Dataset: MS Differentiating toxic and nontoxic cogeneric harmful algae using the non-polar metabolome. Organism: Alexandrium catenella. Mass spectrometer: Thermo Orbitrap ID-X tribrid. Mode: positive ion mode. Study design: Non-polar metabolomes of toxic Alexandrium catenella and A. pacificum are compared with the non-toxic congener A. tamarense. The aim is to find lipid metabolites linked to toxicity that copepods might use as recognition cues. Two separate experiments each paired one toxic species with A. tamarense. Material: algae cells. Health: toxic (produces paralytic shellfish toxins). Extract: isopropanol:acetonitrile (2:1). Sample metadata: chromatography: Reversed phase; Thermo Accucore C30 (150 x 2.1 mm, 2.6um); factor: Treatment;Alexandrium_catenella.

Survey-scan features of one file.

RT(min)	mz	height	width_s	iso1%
3.17	591.441	6.1e5	4	-
3.18	758.593	2.9e6	3	47
3.18	918.636	2.2e6	6	114
3.18	605.420	1.3e6	3	52
3.18	616.515	1.1e6	3	47
3.18	870.588	9.9e5	6	53
3.18	383.400	9.2e5	4	-
3.18	331.227	7.0e5	4	-
3.18	906.538	6.1e5	3	67
3.19	627.402	5.5e6	4	47
3.19	888.635	5.1e6	3	51
3.19	812.604	4.3e6	4	50
3.19	787.464	1.1e6	4	37
3.19	478.389	6.5e5	4	-
3.20	814.583	3.8e6	4	51
3.20	795.502	3.3e6	3	48
3.20	896.623	2.1e6	7	55
3.20	664.536	1.8e6	3	40
3.20	670.504	1.3e6	5	54
3.20	1228.865	9.2e5	3	70
3.20	436.342	9.0e5	5	28
3.20	828.599	7.1e5	6	40
3.20	818.578	6.4e5	3	-
3.20	976.664	5.8e5	4	-
3.21	642.473	1.3e6	4	-
3.21	912.698	1.1e6	4	51
3.22	908.667	7.0e5	4	78
3.23	897.124	2.0e6	6	33
3.23	738.516	1.9e6	4	41
3.23	1116.668	8.0e5	4	92
3.24	1016.637	2.5e6	3	60
3.24	762.588	1.9e6	3	63
3.24	770.557	1.6e6	5	-
3.24	1767.186	1.2e6	3	-
3.24	875.111	1.2e6	8	-
3.24	794.615	1.0e6	3	25
3.24	768.599	7.9e5	3	-
3.24	850.560	7.8e5	5	-
3.24	1011.699	7.8e5	6	110
3.24	962.573	7.5e5	2	-
